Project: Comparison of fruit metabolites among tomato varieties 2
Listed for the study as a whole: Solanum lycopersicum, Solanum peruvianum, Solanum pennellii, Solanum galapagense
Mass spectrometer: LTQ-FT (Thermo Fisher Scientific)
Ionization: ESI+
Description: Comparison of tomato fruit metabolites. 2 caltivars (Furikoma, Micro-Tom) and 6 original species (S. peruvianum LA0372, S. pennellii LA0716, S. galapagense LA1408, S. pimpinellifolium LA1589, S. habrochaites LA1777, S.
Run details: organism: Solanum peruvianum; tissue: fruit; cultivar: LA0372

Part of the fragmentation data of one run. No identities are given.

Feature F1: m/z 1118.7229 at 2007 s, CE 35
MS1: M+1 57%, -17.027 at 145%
664.638/18
682.133/43
728.366/14
908.662/25
987.582/66
1027.730/39
1055.708/100
1074.564/86
1090.160/23
1100.829/96

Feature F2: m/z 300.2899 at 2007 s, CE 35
282.316/100

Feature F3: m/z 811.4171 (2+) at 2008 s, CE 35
666.393/14
680.230/45
680.988/18
722.779/14
723.421/6
728.099/7
736.742/100
737.472/26
788.494/27
793.693/12
802.148/5
994.431/4
1065.516/4
1066.504/8
1164.493/7
1165.572/22
1166.592/4
1222.440/9

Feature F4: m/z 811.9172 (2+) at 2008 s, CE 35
666.263/9
667.002/13
680.215/31
680.962/50
722.707/4
723.526/16
728.498/7
736.739/45
737.352/100
738.071/30
788.826/28
789.443/11
793.740/7
794.541/9
802.706/7
1066.532/7
1067.486/6
1164.574/7
1165.550/15
1166.470/20
1167.439/4
1222.492/7
1223.480/7

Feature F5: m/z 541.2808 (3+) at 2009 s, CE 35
491.331/13
509.659/7
525.711/8
736.538/100

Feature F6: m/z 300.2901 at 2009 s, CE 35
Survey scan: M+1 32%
282.279/100

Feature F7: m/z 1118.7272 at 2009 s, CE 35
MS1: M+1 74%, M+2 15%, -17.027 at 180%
426.376/16
764.005/22
794.478/27
809.805/19
941.785/21
956.250/58
1022.146/25
1054.676/74
1058.791/42
1085.208/71
1100.574/100

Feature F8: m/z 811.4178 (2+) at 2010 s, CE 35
666.263/14
666.931/6
680.239/52
680.974/18
722.961/18
728.108/7
736.739/100
737.504/45
788.513/29
793.727/12
1065.688/5
1066.490/7
1164.518/10
1165.504/22
1166.640/8
1221.455/4
1222.449/9

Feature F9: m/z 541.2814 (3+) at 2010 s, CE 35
491.450/12
497.780/5
509.671/9
680.012/6
736.561/100
737.393/4

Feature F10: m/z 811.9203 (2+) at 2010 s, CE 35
666.277/6
666.984/10
680.328/30
681.026/31
723.239/16
728.374/5
737.159/100
738.041/21
789.039/22
794.122/10
1067.516/5
1165.566/10
1166.488/13
1222.594/5
1223.548/6

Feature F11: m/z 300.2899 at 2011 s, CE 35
282.288/100

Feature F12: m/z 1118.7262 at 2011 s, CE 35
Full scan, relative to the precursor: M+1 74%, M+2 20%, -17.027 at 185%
485.422/43
486.479/5
607.327/8
648.369/25
663.159/5
704.435/28
745.104/19
953.450/16
1012.572/45
1026.984/45
1056.599/15
1060.692/8
1086.240/19
1100.939/17
1103.784/100

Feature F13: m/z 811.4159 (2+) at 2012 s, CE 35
666.266/13
680.317/45
681.051/11
722.981/16
736.944/100
788.527/18
794.007/8
1066.446/8
1164.515/8
1165.537/15
1166.429/5
1222.527/8

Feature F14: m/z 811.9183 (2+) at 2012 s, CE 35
666.088/4
666.923/11
680.695/47
681.419/10
723.253/18
728.542/7
736.612/30
737.434/100
788.860/21
789.615/6
793.997/11
1066.625/5
1067.568/5
1164.509/6
1165.524/10
1166.489/16
1223.470/7

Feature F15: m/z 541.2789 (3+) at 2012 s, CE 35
481.997/4
491.350/28
497.911/7
509.658/13
525.681/10
679.970/8
736.290/100
736.920/84

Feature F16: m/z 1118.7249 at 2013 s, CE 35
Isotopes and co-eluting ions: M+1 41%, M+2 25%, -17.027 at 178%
485.299/90
574.889/57
682.260/17
781.809/17
838.968/59
892.172/23
907.906/84
948.742/63
1001.157/26
1017.361/100
1100.191/46
1100.808/71

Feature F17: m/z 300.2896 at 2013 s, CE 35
282.295/100

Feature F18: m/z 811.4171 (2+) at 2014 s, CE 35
666.237/15
680.331/54
681.042/11
722.780/10
736.776/100
737.476/34
788.425/20
789.049/8
793.289/5
794.153/9
801.980/5
1066.476/6
1164.550/10
1165.531/18
1166.581/6
1222.543/8
1223.520/4

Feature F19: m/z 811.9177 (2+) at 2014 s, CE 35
666.221/9
666.967/7
680.664/50
681.348/7
723.627/12
728.226/4
737.217/100
737.996/19
789.023/22
793.994/6
794.630/6
1067.547/6
1164.441/4
1165.487/11
1166.512/14
1222.450/5
1223.518/8

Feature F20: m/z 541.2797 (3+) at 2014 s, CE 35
491.329/13
497.680/4
509.756/10
525.731/7
679.995/5
736.546/100

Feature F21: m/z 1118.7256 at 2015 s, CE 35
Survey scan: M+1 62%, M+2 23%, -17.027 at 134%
337.290/15
486.650/53
666.402/23
688.365/31
747.808/100
833.516/35
909.583/29
956.169/17
988.708/39
1021.644/38
1058.714/19
1060.644/17
1100.706/80

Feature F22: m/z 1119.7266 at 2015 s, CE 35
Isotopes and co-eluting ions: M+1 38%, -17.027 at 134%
380.906/13
505.183/16
649.212/57
666.289/15
672.444/15
701.472/19
795.637/33
836.925/19
837.841/12
891.693/45
905.756/58
944.601/21
954.077/12
957.427/100
1072.847/7
1082.880/28
1091.251/14

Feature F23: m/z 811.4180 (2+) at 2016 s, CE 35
666.218/16
666.926/5
680.377/61
722.815/11
723.507/7
728.165/6
736.733/100
737.476/39
788.483/26
793.615/11
801.955/5
995.367/5
1066.459/8
1164.540/9
1165.528/20
1166.609/7
1222.562/8

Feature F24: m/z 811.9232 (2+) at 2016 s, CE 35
666.676/13
680.208/19
680.877/31
681.485/7
723.432/13
728.162/7
736.425/19
737.239/100
737.957/23
788.798/20
794.103/11
802.662/8
1066.568/5
1067.533/6
1165.490/13
1166.506/15
1167.550/5
1222.528/7
1223.522/6

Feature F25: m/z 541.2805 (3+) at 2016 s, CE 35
491.346/12
509.650/12
525.778/5
680.145/5
736.519/100

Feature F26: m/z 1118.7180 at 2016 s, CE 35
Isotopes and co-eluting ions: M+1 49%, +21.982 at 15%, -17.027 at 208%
372.262/34
485.277/63
515.249/47
681.513/44
724.951/99
762.172/64
794.615/100
1042.724/33

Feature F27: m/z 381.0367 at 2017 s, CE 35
312.008/30
312.964/100

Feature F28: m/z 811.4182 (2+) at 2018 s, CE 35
666.327/21
680.216/48
681.023/16
722.956/14
728.222/5
736.750/100
737.476/34
788.246/13
788.980/12
793.578/11
802.009/5
1065.378/5
1066.484/9
1164.501/8
1165.519/23
1166.572/6
1222.476/8

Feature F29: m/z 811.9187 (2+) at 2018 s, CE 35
666.664/15
667.494/5
680.170/22
680.944/58
723.199/18
728.646/6
736.728/51
737.543/100
788.789/18
789.506/6
794.072/19
802.720/6
1066.440/6
1067.428/8
1164.596/7
1165.552/10
1166.484/19
1222.562/5
1223.497/8

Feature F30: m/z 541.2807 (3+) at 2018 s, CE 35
491.367/14
497.869/4
509.697/9
525.604/7
736.515/100

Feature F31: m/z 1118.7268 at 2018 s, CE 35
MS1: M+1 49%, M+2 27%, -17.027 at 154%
688.451/28
794.576/29
795.566/15
989.577/73
1075.877/75
1100.694/100

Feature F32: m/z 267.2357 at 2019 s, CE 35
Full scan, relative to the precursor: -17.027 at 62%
95.132/4
96.967/4
99.014/7
141.050/4
149.071/5
151.134/8
155.139/4
165.206/17
166.010/7
168.075/9
169.007/17
193.118/14
202.054/24
203.256/17
203.978/57
207.181/12
209.067/7
211.058/20
221.225/7
223.097/6
225.217/5
231.174/8
239.072/63
240.033/100
247.128/12
249.245/62
250.264/55
258.265/95

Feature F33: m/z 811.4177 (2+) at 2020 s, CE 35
666.245/11
680.273/42
681.021/17
722.794/15
728.160/5
736.793/100
737.457/32
788.528/22
793.356/7
794.090/5
802.151/4
1066.468/7
1164.481/9
1165.525/17
1166.512/5
1222.539/6

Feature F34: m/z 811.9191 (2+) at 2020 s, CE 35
666.142/5
666.987/11
680.308/26
680.979/34
722.921/7
723.637/12
728.316/4
737.206/100
738.032/19
789.006/19
794.179/12
1066.457/5
1067.395/5
1164.451/5
1165.449/10
1166.422/13
1223.546/5

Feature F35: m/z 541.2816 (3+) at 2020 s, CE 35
491.390/11
497.842/5
509.760/9
525.753/6
736.563/100

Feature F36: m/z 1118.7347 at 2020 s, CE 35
412.384/27
582.568/70
614.638/13
638.604/86
663.177/28
665.225/94
795.531/30
830.705/40
890.633/70
910.478/49
964.576/100

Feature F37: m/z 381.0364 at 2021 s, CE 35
311.984/33
312.951/100

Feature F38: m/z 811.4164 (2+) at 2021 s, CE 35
666.278/11
666.922/4
679.819/8
680.481/48
722.810/7
723.450/6
728.161/6
736.935/100
737.885/7
788.260/12
789.030/8
793.724/10
801.941/4
1065.384/5
1066.448/6
1164.675/7
1165.564/15
1166.497/6
1222.628/8

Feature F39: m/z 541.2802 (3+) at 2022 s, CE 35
491.345/12
509.648/8
525.726/5
736.547/100

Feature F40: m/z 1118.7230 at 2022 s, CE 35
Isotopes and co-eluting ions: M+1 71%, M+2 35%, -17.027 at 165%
345.320/19
486.393/33
662.615/100
776.402/24
838.347/29
956.444/44
988.450/53
998.127/62
1100.525/90

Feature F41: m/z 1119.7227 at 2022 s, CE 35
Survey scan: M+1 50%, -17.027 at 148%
609.649/22
682.524/53
795.316/100
801.299/20
834.684/71
885.145/32
907.000/65
909.187/64
949.027/43
957.366/38
963.228/27
988.098/63
1022.791/58
1059.827/81

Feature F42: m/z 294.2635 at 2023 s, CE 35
249.031/100

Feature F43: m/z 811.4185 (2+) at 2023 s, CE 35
666.211/15
680.343/64
681.343/7
722.967/18
728.095/8
736.767/100
737.472/37
788.460/31
793.608/11
802.133/6
995.534/5
1065.458/5
1066.508/8
1164.557/9
1165.507/21
1166.566/8
1221.629/5
1222.538/8
1223.513/4

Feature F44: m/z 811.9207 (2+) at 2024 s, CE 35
665.989/6
666.857/18
680.153/31
680.928/55
722.647/4
723.500/15
728.100/7
728.968/6
736.884/78
737.539/100
738.368/7
789.048/28
793.809/7
794.545/13
802.608/5
1065.528/4
1066.518/8
1067.427/6
1164.496/6
1165.499/16
1166.506/18
1167.602/5
1222.480/8
1223.503/9
1224.586/4

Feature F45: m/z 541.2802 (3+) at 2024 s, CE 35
491.338/10
509.673/9
525.624/5
680.054/5
736.526/100

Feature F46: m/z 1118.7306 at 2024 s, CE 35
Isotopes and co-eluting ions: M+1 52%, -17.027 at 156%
521.180/54
666.489/46
748.444/100
876.303/20
1099.709/33

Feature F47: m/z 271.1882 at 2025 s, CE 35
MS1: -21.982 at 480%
96.909/23
116.836/20
118.968/20
129.115/10
145.086/17
147.109/59
151.063/40
155.086/33
157.160/18
168.965/18
175.089/15
189.079/10
193.159/12
197.104/30
198.072/24
199.152/61
201.115/16
206.978/13
211.169/100
215.203/21
223.031/9
225.204/18
230.056/32
233.199/12
235.201/37
238.972/28
243.139/36
250.817/17

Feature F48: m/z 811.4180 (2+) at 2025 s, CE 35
666.226/12
680.234/42
681.102/17
722.737/11
723.494/5
728.117/4
736.813/100
737.587/22
788.309/14
789.007/8
793.535/6
802.153/5
1065.443/4
1066.453/5
1164.520/5
1165.542/18
1166.600/5
1222.519/9

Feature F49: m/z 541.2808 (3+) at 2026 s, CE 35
491.318/13
497.913/4
509.683/11
525.793/4
736.522/100

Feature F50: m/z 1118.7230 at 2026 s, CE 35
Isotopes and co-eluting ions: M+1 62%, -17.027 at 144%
505.520/100
662.742/31
665.353/15
667.584/16
762.668/24
920.549/12
924.208/16
1023.455/47
1061.621/50
1099.998/56

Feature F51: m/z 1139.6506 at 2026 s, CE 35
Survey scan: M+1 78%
1081.525/100
1121.657/35
